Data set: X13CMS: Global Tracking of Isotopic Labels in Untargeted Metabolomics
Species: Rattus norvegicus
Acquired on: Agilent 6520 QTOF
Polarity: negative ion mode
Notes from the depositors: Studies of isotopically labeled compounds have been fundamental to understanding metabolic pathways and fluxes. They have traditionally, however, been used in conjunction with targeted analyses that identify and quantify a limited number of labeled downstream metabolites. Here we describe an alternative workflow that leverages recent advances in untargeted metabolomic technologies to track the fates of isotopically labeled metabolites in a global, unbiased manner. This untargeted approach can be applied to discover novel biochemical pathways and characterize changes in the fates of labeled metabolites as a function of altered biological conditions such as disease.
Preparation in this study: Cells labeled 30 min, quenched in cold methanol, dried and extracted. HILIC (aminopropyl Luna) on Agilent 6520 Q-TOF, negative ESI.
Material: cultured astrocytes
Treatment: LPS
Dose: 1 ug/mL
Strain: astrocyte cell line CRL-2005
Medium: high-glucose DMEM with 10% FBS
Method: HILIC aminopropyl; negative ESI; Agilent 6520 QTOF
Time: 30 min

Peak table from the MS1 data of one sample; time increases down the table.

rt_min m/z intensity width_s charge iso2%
27.91 192.956 5.7e3 296 - -
27.94 214.938 2.6e3 62 - -
27.97 246.980 2.4e3 93 - -
27.98 114.980 6.3e3 132 - -
27.98 278.983 2.9e3 51 - -
27.98 134.972 2.6e3 60 - -
28.00 262.954 3.2e3 72 - -
28.02 181.007 9.5e3 255 - -
28.02 180.951 2.5e3 35 - -
28.03 100.985 2.7e3 44 - -
28.05 116.966 3.3e3 63 - -
28.05 203.023 2.7e3 5 - -
28.05 198.967 2.3e3 52 - -
28.11 256.989 2.5e3 36 - -
28.13 258.984 2.8e3 100 - -
28.16 174.990 5.2e3 57 - -
28.19 56.996 2.9e3 51 - -
28.28 243.073 2.6e3 102 - -
28.33 238.992 4.4e3 9 - -
28.33 236.990 3.4e3 115 - -
28.33 254.963 2.3e3 8 - -
28.36 203.022 3.2e3 25 - -
28.38 283.029 2.8e3 21 - -
28.39 247.039 2.7e3 55 - -
28.41 193.063 5.0e3 20 - -
28.42 182.055 3.1e3 61 - -
28.45 202.026 3.6e3 86 - -
28.50 242.094 3.1e3 91 - -
28.52 143.023 3.9e3 10 - -
28.67 348.136 8.4e3 79 - -
28.73 143.010 4.1e3 7 - -
28.78 242.088 3.2e3 37 - -
28.83 193.064 5.0e3 21 - -
28.88 142.981 3.7e3 10 - -
28.92 325.059 2.4e3 93 - -
28.94 278.983 2.6e3 52 - -
28.97 275.104 3.3e3 67 - -
28.98 263.007 2.8e3 15 - -
29.03 257.063 2.7e3 40 - -
29.05 301.093 6.4e3 59 1 -
29.06 315.114 2.9e3 32 - -
29.16 290.085 2.6e3 69 - -
29.17 193.061 6.3e3 16 - -
29.17 263.005 2.5e3 14 - -
29.19 83.025 5.8e3 259 - -
29.24 315.117 2.8e3 17 - -
29.31 193.065 5.8e3 20 - -
29.33 143.013 4.2e3 14 - -
29.34 296.105 1.1e4 93 - -
29.38 493.110 2.6e3 75 - -
29.41 287.122 3.3e3 75 - -
29.45 271.085 3.7e3 189 - -
29.49 118.049 9.6e3 274 - -
29.49 368.124 3.6e3 87 - -
29.50 307.112 6.4e3 76 - -
29.53 193.068 6.5e3 22 - -
29.55 395.134 1.1e4 65 - -
29.55 314.134 5.3e3 65 - -
29.56 411.108 5.7e3 79 - -
29.58 220.090 7.4e3 61 - -
29.58 145.061 5.7e3 69 - -
29.59 280.101 5.0e3 89 - -
29.59 315.122 2.6e3 11 - -
29.61 242.080 3.1e3 32 - -
29.61 196.053 2.5e3 72 - -
29.61 477.138 2.5e3 65 - -
29.66 312.128 3.7e3 73 - -
29.72 262.994 2.4e3 9 - -
29.89 242.082 2.4e3 6 - -
29.94 143.018 4.2e3 10 - -
29.94 258.984 2.8e3 89 - -
30.10 314.135 2.3e3 25 - -
30.16 263.004 2.3e3 8 - -
30.27 272.105 6.1e3 98 - -
30.28 287.050 3.1e3 62 - -
30.30 322.131 4.2e3 92 - -
30.55 68.996 5.2e3 338 - -
30.61 207.067 8.2e3 478 - -
30.64 274.058 2.8e3 201 - -
30.66 258.981 2.5e3 7 - -
30.69 143.024 4.2e3 10 - -
30.82 308.097 8.3e3 72 1 -
30.88 311.106 2.4e3 34 - -
30.91 193.053 5.5e3 129 - -
30.94 61.989 1.1e4 201 - -
30.94 196.986 2.4e3 27 - -
30.96 338.994 2.6e3 30 - -
30.97 247.038 3.6e3 254 - -
31.00 179.050 3.3e3 65 - -
31.07 314.976 3.2e3 79 - -
31.07 416.971 2.3e3 32 - -
31.10 241.013 2.9e3 21 - -
31.13 256.993 6.3e3 122 - -
31.17 334.965 3.4e3 87 - -
31.19 156.002 3.8e3 285 - -
31.19 220.994 3.3e3 83 - -
31.21 381.003 3.5e3 89 - -
31.22 221.053 6.6e3 140 - -
31.22 374.988 5.2e3 77 - -
31.25 252.968 5.5e3 121 - -
31.25 416.967 2.7e3 71 - -
31.28 394.977 3.0e3 72 - -
31.30 284.028 2.5e3 37 - -
31.32 332.981 2.7e3 42 - -
31.36 343.033 3.8e3 19 1 -
31.38 219.003 3.2e3 94 - -
31.41 215.031 3.9e3 132 - -
31.41 173.005 3.6e3 64 - -
31.43 208.934 2.6e3 65 - -
31.46 283.026 9.7e3 87 - -
31.50 343.035 3.8e3 70 - -
31.53 359.011 6.9e3 70 - -
31.55 288.083 6.2e3 39 - -
31.58 318.992 5.9e3 87 - -
31.60 187.008 4.1e3 88 - -
31.63 143.025 3.5e3 98 - -
31.63 284.028 2.7e3 54 - -
31.66 285.026 2.6e3 46 - -
31.68 241.011 3.2e3 18 - -
31.71 237.991 5.8e3 101 - -
31.74 154.946 2.8e3 112 - -
31.75 317.000 3.2e3 81 - -
31.83 159.012 1.0e4 115 1 -
31.85 179.050 2.8e3 64 - -
31.93 258.980 3.7e3 165 - -
32.21 241.013 3.4e3 47 - -
32.38 267.070 3.7e3 26 - -
32.38 410.167 2.5e3 22 - -
32.57 259.126 2.4e3 43 - -
32.60 333.056 8.5e3 21 - -
32.61 117.002 2.7e3 19 - -
32.63 193.044 6.3e3 22 - -
32.69 95.980 4.5e3 128 - -
32.72 116.960 3.9e3 37 - -
32.74 176.043 2.6e3 121 - -
32.75 56.996 5.5e3 24 - -
32.75 134.970 5.3e3 35 - -
32.75 132.981 2.9e3 69 - -
32.75 198.961 2.4e3 44 - -
32.82 100.985 4.7e3 24 - -
32.88 169.984 2.8e3 9 - -
32.88 156.004 2.7e3 14 - -
32.91 214.027 7.9e3 17 - -
32.93 170.031 2.9e3 14 - -
32.93 169.029 2.4e3 12 - -
32.94 339.022 5.0e3 7 - -
32.97 472.067 2.6e3 7 - -
32.99 323.042 7.4e3 23 - -
32.99 456.078 2.8e3 10 - -
33.02 450.071 2.4e3 8 - -
33.03 303.063 1.0e4 17 - -
33.03 302.062 8.4e3 24 - -
33.03 304.069 4.0e3 22 - -
33.05 470.091 6.3e3 22 - -
33.05 464.082 4.4e3 22 - -
33.05 472.074 2.5e3 6 - -
33.07 486.069 6.0e3 13 - -
33.07 319.056 4.0e3 4 - -
33.07 114.019 2.8e3 13 - -
33.08 508.053 3.1e3 14 - -
33.10 115.002 7.5e3 22 - -
33.10 318.075 4.2e3 9 - -
33.10 492.073 2.7e3 14 - -
33.13 339.050 5.4e3 7 - -
33.16 332.052 7.1e3 25 - -
33.16 151.061 3.9e3 23 - -
33.18 150.057 8.5e3 27 - -
33.18 293.097 4.9e3 21 - -
33.19 500.079 6.9e3 25 - -
33.19 355.034 3.7e3 26 - -
33.19 506.088 3.6e3 26 - -
33.21 484.105 5.7e3 23 - -
33.21 319.070 3.2e3 10 - -
33.21 104.061 2.8e3 9 - -
33.21 502.077 2.7e3 22 - -
33.22 244.014 9.0e3 37 - -
33.22 522.062 4.2e3 27 - -
33.22 478.092 3.7e3 22 - -
33.24 516.052 2.4e3 10 - -
33.24 359.041 2.4e3 18 - -
33.38 169.030 2.7e3 22 - -
33.43 847.100 3.7e3 15 1 -
33.44 831.127 1.1e4 15 1 22
33.44 853.110 2.4e3 17 - -
33.47 170.032 3.2e3 23 - -
33.49 184.000 7.8e3 34 - -
33.49 817.114 2.3e3 15 - -
33.50 208.018 3.0e3 39 - -
33.50 744.096 2.8e3 16 1 -
33.52 795.130 3.8e3 17 1 -
33.52 667.112 3.7e3 18 - -
33.57 684.076 5.9e3 18 1 -
33.58 143.029 2.6e3 38 - -
33.58 236.990 2.5e3 43 - -
33.60 562.030 4.1e3 17 - -
33.60 245.111 3.0e3 26 - -
33.66 154.011 5.6e3 37 - -
33.66 174.989 4.5e3 54 - -
33.66 285.098 2.4e3 48 - -
33.68 159.010 3.1e3 41 - -
33.77 189.001 2.7e3 20 - -
33.85 152.001 3.2e3 25 - -
33.86 95.980 5.0e3 46 - -
33.99 286.114 3.2e3 44 - -
34.02 303.128 3.5e3 22 - -
34.08 193.053 3.7e3 67 - -
34.10 122.967 3.2e3 35 - -
34.11 181.006 3.0e3 49 - -
34.15 260.020 5.6e3 23 - -
34.15 288.115 3.1e3 22 - -
34.18 61.989 1.1e4 39 - -
34.27 351.092 3.2e3 24 - -
34.29 329.109 4.6e3 21 - -
34.30 60.993 6.7e3 59 - -
34.30 134.035 2.8e3 26 - -
34.33 178.969 6.2e3 50 - -
34.35 443.097 2.3e3 22 - -
34.36 95.970 5.3e3 19 - -
34.36 449.103 5.3e3 22 - -
34.36 324.079 3.6e3 26 - -
34.36 118.952 2.6e3 36 - -
34.36 666.153 2.4e3 20 - -
34.40 280.034 1.1e4 22 - -
34.40 644.172 7.4e3 18 1 16
34.40 167.031 4.1e3 19 - -
34.40 539.084 3.3e3 22 - -
34.40 561.066 2.6e3 24 - -
34.41 180.950 9.2e3 38 - -
34.41 483.089 5.7e3 23 - -
34.41 521.074 4.2e3 22 - -
34.41 447.124 2.7e3 20 - -
34.43 228.061 8.2e3 26 1 -
34.43 122.982 5.9e3 24 - -
34.43 365.121 4.3e3 21 - -
34.43 608.205 2.5e3 17 - -
34.43 731.251 2.4e3 17 - -
34.44 548.185 8.8e3 17 1 -
34.44 427.122 7.5e3 19 - -
34.44 266.038 4.1e3 38 - -
34.44 274.104 3.7e3 15 - -
34.47 142.995 4.4e3 41 - -
34.51 196.926 2.4e3 44 - -
34.52 144.976 5.5e3 50 - -
34.52 195.047 2.9e3 90 - -
34.55 304.115 3.3e3 21 - -
34.66 145.096 3.0e3 167 - -
34.68 118.049 5.4e3 78 - -
34.72 154.060 3.9e3 71 - -
34.79 143.030 2.9e3 47 - -
34.80 181.006 3.2e3 163 - -
34.83 194.933 2.9e3 12 - -
34.97 92.034 3.2e3 157 - -
35.04 61.989 1.2e4 251 - -
35.08 185.075 2.7e3 239 - -
35.10 143.031 2.9e3 15 - -
35.19 114.980 3.5e3 236 - -
35.21 192.955 2.6e3 316 - -
35.22 248.074 3.9e3 49 - -
35.24 258.037 2.5e3 18 - -
35.30 194.928 3.2e3 26 - -
35.35 188.937 2.4e3 204 - -
35.43 143.031 2.9e3 16 - -
35.44 194.927 3.4e3 9 - -
35.44 239.014 2.6e3 45 - -
35.47 100.985 8.4e3 345 - -
35.47 166.956 2.9e3 244 - -
35.51 221.054 3.4e3 123 - -
35.60 116.960 6.9e3 325 - -
35.66 122.968 4.5e3 243 - -
35.71 442.107 3.0e3 29 - -
35.76 56.996 1.1e4 275 - -
35.82 204.911 2.5e3 174 - -
35.83 274.058 3.1e3 228 - -
35.87 194.904 3.7e3 18 - -
35.93 194.934 3.4e3 18 - -
36.13 261.109 5.6e3 28 - -
36.16 154.026 3.8e3 41 - -
36.19 350.037 3.6e3 56 - -
36.21 308.074 9.1e3 40 - -
36.30 344.029 4.8e3 60 - -
36.32 247.041 3.0e3 120 - -
36.35 329.059 2.8e3 54 - -
36.41 174.956 2.8e3 8 - -
36.43 193.052 4.4e3 325 - -
36.55 194.932 3.9e3 46 - -
36.62 300.100 4.1e3 50 - -
36.66 174.956 3.4e3 10 - -
36.87 308.089 1.1e4 36 - -
36.87 221.067 2.8e3 34 - -
36.90 243.059 3.8e3 26 - -
36.91 336.098 6.0e3 33 - -
36.91 174.955 3.5e3 13 - -
36.91 352.070 2.5e3 32 - -
36.93 199.967 3.6e3 29 - -
36.94 313.116 4.8e3 35 - -
36.94 296.105 3.1e3 35 - -
36.94 247.042 2.7e3 64 - -
37.02 194.904 5.9e3 91 - -
37.23 194.931 4.1e3 40 - -
37.27 356.048 3.0e3 40 - -
37.27 391.001 2.7e3 41 - -
37.34 375.027 8.4e3 40 1 -
37.38 667.182 2.7e3 36 - -
37.41 297.038 4.4e3 31 - -
37.48 317.022 4.0e3 28 - -
37.51 176.043 2.8e3 251 - -
37.52 285.098 3.3e3 215 - -
37.96 176.982 8.5e3 348 - -
37.96 285.097 3.4e3 224 - -
37.98 174.953 4.5e3 174 - -
38.01 154.946 5.6e3 223 - -
38.01 232.922 4.8e3 186 - -
38.05 247.041 2.7e3 30 - -
38.09 232.972 2.6e3 88 - -
38.15 178.966 2.5e3 80 - -
38.27 259.126 5.1e3 29 - -
38.29 134.972 7.6e3 322 - -
38.29 289.103 2.9e3 23 - -
38.32 528.162 4.0e3 25 - -
38.37 217.083 2.3e3 25 - -
38.41 116.927 5.0e3 157 - -
38.43 245.111 8.2e3 30 - -
38.45 231.096 1.1e4 23 - -
38.49 247.043 2.5e3 25 - -
38.51 133.013 1.0e4 51 - -
38.51 203.065 5.2e3 37 - -
38.54 340.056 5.0e3 19 - -
38.62 189.050 6.5e3 31 - -
38.63 272.881 2.7e3 84 - -
38.65 486.145 4.0e3 18 - -
38.70 194.910 8.5e3 53 - -
38.74 233.077 4.9e3 12 1 -
38.74 232.975 2.5e3 95 - -
38.76 274.058 2.4e3 12 - -
38.79 233.081 4.7e3 16 - -
38.79 353.049 3.9e3 27 1 -
38.80 267.089 6.9e3 24 - -
38.80 293.110 2.4e3 19 - -
38.80 230.101 2.4e3 16 - -
38.85 288.975 2.4e3 21 - -
38.88 545.155 6.3e3 20 1 -
38.88 232.009 3.2e3 19 - -
38.88 380.099 2.8e3 10 - -
38.90 431.065 3.5e3 23 - -
38.90 319.104 2.4e3 8 - -
38.91 544.125 3.8e3 16 - -
38.91 429.076 2.6e3 22 - -
38.91 192.051 2.5e3 12 - -
38.93 188.055 5.3e3 19 - -
38.93 219.067 2.4e3 13 - -
38.95 351.099 1.2e4 25 1 -
38.95 32.981 5.0e3 22 - -
38.95 159.064 4.9e3 30 - -
38.96 685.193 1.1e4 16 1 20
38.96 507.051 8.5e3 29 1 -
38.96 371.045 7.3e3 24 - -
38.96 689.165 5.8e3 19 1 22
38.96 395.064 3.4e3 26 - -
38.96 157.075 2.7e3 27 - -
38.98 218.065 4.7e3 21 - -
38.99 274.107 3.3e3 18 - -
38.99 707.173 2.8e3 19 - -
38.99 380.098 2.3e3 10 - -
39.01 239.057 9.1e3 20 1 -
39.02 229.132 8.5e3 21 - -
39.02 192.058 2.3e3 7 - -
39.04 174.040 8.5e3 21 - -
39.04 373.079 7.4e3 24 1 -
39.05 217.102 2.8e3 16 - -
39.12 99.042 5.1e3 16 - -
39.13 189.072 3.8e3 15 - -
39.18 194.904 3.9e3 12 - -
39.20 194.933 3.5e3 29 - -
39.21 300.048 2.6e3 20 - -
39.23 131.034 1.2e4 20 - -
39.23 145.049 4.1e3 19 - -
39.24 238.977 5.2e3 24 - -
39.35 178.981 2.3e3 14 - -
39.43 257.028 3.1e3 15 - -
39.48 273.019 2.8e3 9 - -
39.49 196.070 4.0e3 22 - -
39.49 199.019 2.4e3 22 - -
39.52 289.014 3.0e3 9 - -
39.55 273.022 2.7e3 5 - -
39.63 99.042 4.8e3 22 - -
39.65 234.027 3.4e3 23 - -
39.70 171.005 6.0e3 24 - -
39.76 629.053 4.9e3 22 - -
39.77 634.071 2.3e3 20 - -
39.79 305.540 3.9e3 22 - -
39.79 650.034 3.5e3 21 - -
39.80 614.095 6.3e3 23 - -
39.82 259.020 9.9e3 33 - -
39.82 644.023 5.3e3 20 - -
39.82 611.086 3.5e3 22 - -
39.84 296.054 5.8e3 23 - -
39.85 129.019 2.7e3 22 - -
39.87 609.074 2.5e3 20 - -
39.90 463.034 2.8e3 23 - -
39.91 447.058 1.0e4 24 1 -
